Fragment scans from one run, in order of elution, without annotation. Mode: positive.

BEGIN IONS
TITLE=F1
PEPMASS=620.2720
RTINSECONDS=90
148.0603 55
187.1449 66
231.0982 47
259.0928 72
269.9363 50
290.9284 67
291.9381 54
309.9550 55
331.9540 116
333.9507 46
351.9551 75
393.9698 165
413.9741 105
415.9722 128
455.9890 175
457.9865 49
475.9912 155
477.9884 285
478.9846 61
540.0070 999
541.0095 97
558.0184 436
END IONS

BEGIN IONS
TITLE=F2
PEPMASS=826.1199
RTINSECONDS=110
188.0710 382
189.0733 44
205.0955 95
622.0299 999
623.0345 165
END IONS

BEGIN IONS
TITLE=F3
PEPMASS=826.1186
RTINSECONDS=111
188.0699 379
189.0731 47
205.0970 174
622.0294 999
623.0336 181
END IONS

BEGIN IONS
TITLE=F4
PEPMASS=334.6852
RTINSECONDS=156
86.0967 296
125.0694 65
141.1022 125
156.1009 261
166.0880 45
167.0820 204
183.1111 61
183.1492 82
184.1072 162
195.0773 80
201.1229 999
202.1274 66
212.1033 437
213.1066 47
229.1546 484
230.1608 62
239.1383 42
264.1328 63
267.1361 44
309.1461 127
326.1700 50
END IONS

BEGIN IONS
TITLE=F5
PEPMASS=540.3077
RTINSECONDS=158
86.0959 156
141.1007 69
155.1168 113
183.1123 101
195.1111 51
200.1391 710
201.1415 79
211.1443 76
215.1387 999
216.1430 138
228.1355 155
230.1131 54
272.1597 48
308.1942 150
316.1859 117
325.1898 52
365.2192 45
391.2315 63
409.2410 90
417.7378 50
454.2340 53
537.3054 139
END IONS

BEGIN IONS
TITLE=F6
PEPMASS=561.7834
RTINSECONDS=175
120.0837 98
136.0753 999
137.0784 254
155.0783 60
195.1114 52
217.1328 746
218.1363 110
230.1141 154
235.1435 652
236.1475 169
245.1268 193
246.1278 56
263.1393 226
264.1453 59
337.2241 75
430.7198 366
431.2171 260
441.2153 47
501.2802 52
502.2653 58
512.7571 98
519.2599 65
END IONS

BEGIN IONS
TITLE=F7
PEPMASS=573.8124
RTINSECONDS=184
171.1479 402
172.1503 49
199.1440 220
425.2089 76
426.2167 329
426.7184 208
427.2163 66
474.7439 999
475.2451 632
475.7461 175
476.2500 69
END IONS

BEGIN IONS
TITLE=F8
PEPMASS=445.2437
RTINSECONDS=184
86.0961 58
127.0858 55
136.0747 999
137.0768 78
155.0818 243
156.0829 58
217.1331 449
229.1544 827
230.1552 67
235.1428 318
236.1481 84
245.1272 271
254.1484 79
263.1393 66
270.1441 78
286.1737 202
287.1797 56
302.1421 77
383.2289 239
384.2267 70
399.2046 154
400.2069 50
END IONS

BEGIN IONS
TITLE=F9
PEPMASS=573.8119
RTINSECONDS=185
171.1492 363
199.1442 126
217.1366 43
425.2068 63
426.2161 265
426.7194 120
427.2239 45
474.7440 999
475.2453 464
475.7461 139
END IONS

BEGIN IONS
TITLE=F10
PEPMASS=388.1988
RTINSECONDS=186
86.0971 112
120.0828 167
156.0833 114
171.1503 999
172.1503 127
177.1052 128
229.1644 114
272.1196 312
297.1437 189
304.1080 143
320.1429 337
332.1829 128
345.6657 143
346.6585 127
360.1639 220
361.6606 262
362.1694 122
368.6712 376
369.1767 324
369.6770 161
384.6663 144
386.1732 170
END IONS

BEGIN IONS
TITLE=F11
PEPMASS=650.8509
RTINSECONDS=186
86.0949 43
133.0602 51
173.1272 123
183.1502 64
201.1241 240
213.0890 106
229.1561 47
230.1128 999
231.1162 93
244.1287 73
263.1404 52
300.1942 146
301.1931 58
337.2228 210
365.2151 189
366.2226 54
435.2575 51
463.2475 80
581.3547 56
594.3243 221
595.3268 66
609.3423 94
END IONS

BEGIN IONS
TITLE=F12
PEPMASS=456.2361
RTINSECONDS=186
120.0797 47
136.0755 999
137.0787 72
217.1299 76
235.1454 208
263.1453 57
325.1678 55
383.2251 54
405.2100 70
439.1996 45
END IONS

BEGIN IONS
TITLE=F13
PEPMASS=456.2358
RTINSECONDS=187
84.0790 55
110.0709 57
136.0753 999
137.0777 110
217.1300 57
218.1421 43
229.1589 72
230.1602 44
235.1450 285
236.1444 44
245.1257 56
318.1793 42
405.2095 103
439.1979 71
440.1988 80
END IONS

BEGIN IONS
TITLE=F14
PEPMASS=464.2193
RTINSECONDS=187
127.0852 67
129.1011 68
136.0731 68
179.1193 54
262.9315 49
263.1483 72
299.1237 49
325.1857 56
333.1606 61
345.1524 79
358.1389 99
358.6502 63
395.1891 51
397.3373 50
407.6761 999
408.1774 718
408.6825 370
411.1637 49
414.7767 55
415.1902 76
428.1499 58
464.2193 406
END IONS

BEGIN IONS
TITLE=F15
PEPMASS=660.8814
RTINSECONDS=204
86.0961 188
195.1083 71
197.1288 272
199.1076 124
208.1078 80
227.1031 437
228.1079 136
242.1503 97
245.1260 100
247.1253 101
296.1962 383
326.1717 108
342.1804 124
344.1805 999
345.1886 92
358.2140 108
367.2666 71
395.2645 158
455.2680 183
492.3200 79
583.3199 281
584.3198 124
END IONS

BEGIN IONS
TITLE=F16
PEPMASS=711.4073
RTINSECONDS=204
84.0793 200
86.0953 170
110.0706 372
199.1042 247
227.1044 324
229.1180 154
326.1644 293
344.1799 999
345.1838 421
397.2739 172
428.2299 157
453.2133 203
455.2675 203
496.3121 200
555.3348 298
581.6425 149
583.3167 336
584.3340 198
595.3699 200
603.3367 170
645.0118 154
708.3855 149
END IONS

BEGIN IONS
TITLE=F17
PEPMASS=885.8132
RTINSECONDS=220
84.0457 218
86.0959 409
173.1287 323
198.1223 221
201.1254 277
226.1200 242
227.1046 279
268.2288 290
340.1602 641
344.1825 839
425.2550 211
453.2475 932
653.3596 295
672.3627 253
802.4014 211
811.0923 277
817.1033 999
817.4384 453
818.0980 225
818.7757 332
880.7980 218
883.7990 311
END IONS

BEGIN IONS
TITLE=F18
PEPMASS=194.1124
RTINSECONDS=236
98.0586 54
106.0708 57
107.0487 268
109.0534 81
109.0727 75
135.0437 999
136.0440 121
139.0585 77
141.0401 83
160.0659 63
184.0687 47
188.9250 41
194.1155 78
END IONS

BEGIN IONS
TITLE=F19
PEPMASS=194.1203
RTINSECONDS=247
93.0427 60
107.0493 698
108.0495 121
116.9963 79
135.0428 999
137.0571 60
141.9620 69
161.1061 63
177.0074 68
END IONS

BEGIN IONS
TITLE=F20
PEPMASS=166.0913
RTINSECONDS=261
80.0477 42
84.9592 999
99.9914 76
103.0525 152
120.0817 137
121.0101 51
124.0862 45
147.0886 49
END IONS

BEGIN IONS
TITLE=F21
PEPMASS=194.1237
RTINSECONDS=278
79.0524 57
84.9596 45
92.9479 54
107.0487 407
108.0533 98
120.0864 81
121.0256 40
135.0432 999
136.0463 117
153.1370 52
154.0740 49
175.0995 56
END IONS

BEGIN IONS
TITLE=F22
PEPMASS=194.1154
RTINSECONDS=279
89.0406 52
105.0699 58
107.0484 392
108.0535 109
111.9423 97
115.0038 56
120.0818 68
130.0651 41
130.9742 49
132.9614 73
135.0441 999
136.0446 58
152.9447 48
END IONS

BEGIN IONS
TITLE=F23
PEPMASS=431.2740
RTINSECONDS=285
82.9431 51
98.9766 64
132.9834 51
145.0260 86
158.9623 68
171.0135 109
207.0149 66
214.9234 72
224.9212 80
226.9546 123
234.9636 150
236.9295 107
241.1896 74
243.1342 103
276.7921 66
315.7362 109
319.2388 72
342.8961 82
356.0080 70
410.0881 62
429.2684 76
431.2793 999
END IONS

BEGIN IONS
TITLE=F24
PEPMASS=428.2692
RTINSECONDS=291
213.1636 43
245.1541 44
355.2625 999
356.2673 343
357.2705 47
373.2733 61
411.2205 49
END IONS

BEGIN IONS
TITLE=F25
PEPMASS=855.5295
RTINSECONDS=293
364.1631 61
415.0576 66
431.2723 158
432.2820 129
447.2444 411
448.2549 100
449.2523 53
453.2632 257
454.2566 67
465.2545 609
466.2585 210
467.2499 61
483.2662 135
484.2714 80
651.3997 144
651.9020 100
652.3824 74
652.9025 66
704.4728 54
751.7404 47
852.5098 49
855.5305 999
END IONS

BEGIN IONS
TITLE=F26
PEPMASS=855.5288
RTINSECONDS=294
147.1177 38
373.2769 55
431.2736 258
431.3445 40
432.2681 79
433.2852 42
447.1983 74
447.2430 388
448.2501 123
453.2558 180
454.2688 69
465.2558 570
466.2550 132
483.2607 205
484.2658 77
616.8056 39
651.3736 66
651.8975 123
661.9080 42
810.7957 52
840.6665 40
855.5295 999
END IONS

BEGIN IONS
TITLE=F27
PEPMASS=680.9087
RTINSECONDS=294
258.1073 49
273.1460 53
355.2647 999
356.2627 290
373.2681 196
374.2720 72
375.2769 46
410.7547 57
429.2269 40
437.2745 68
438.2870 46
447.2380 74
448.2447 53
465.2469 85
589.1667 41
598.3621 44
632.9435 57
660.4028 67
END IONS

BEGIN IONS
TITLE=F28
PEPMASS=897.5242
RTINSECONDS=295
80.9456 67
82.9448 61
129.0990 50
355.2561 41
431.2722 131
449.2824 40
453.2555 135
455.2681 52
465.2557 57
489.2365 999
490.2387 198
491.2346 305
492.2350 98
665.8664 44
855.5342 62
856.5297 57
861.5435 89
877.5000 47
END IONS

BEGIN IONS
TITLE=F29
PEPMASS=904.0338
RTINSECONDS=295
82.9450 116
229.1022 136
230.1152 169
355.2692 169
431.2768 303
453.2587 999
454.2615 267
456.7459 156
465.2474 187
471.2548 116
490.2417 110
491.2275 259
492.2294 299
493.2376 146
642.8752 227
651.3940 323
651.9225 219
652.3891 138
668.3880 110
794.7483 114
861.5401 792
862.5414 353
END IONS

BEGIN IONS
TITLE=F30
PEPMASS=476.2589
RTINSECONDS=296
199.1517 69
209.1496 90
215.1191 74
325.1552 64
339.1519 70
355.2633 999
356.2663 588
357.2668 119
395.2333 69
401.7001 62
420.2348 82
429.2146 122
429.7518 82
431.2754 62
432.2786 310
433.2870 230
447.2430 537
448.2378 212
453.2399 79
465.2502 820
466.2233 183
466.2589 76
END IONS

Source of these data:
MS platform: maXis
Preparation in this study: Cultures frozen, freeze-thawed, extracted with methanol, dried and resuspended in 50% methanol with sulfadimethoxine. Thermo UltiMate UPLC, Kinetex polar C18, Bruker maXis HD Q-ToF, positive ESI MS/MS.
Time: 72 h anaerobic incubation
Run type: medium control
Extract: methanol
Strain: Clostridium cadaveris CC44_001G
Medium: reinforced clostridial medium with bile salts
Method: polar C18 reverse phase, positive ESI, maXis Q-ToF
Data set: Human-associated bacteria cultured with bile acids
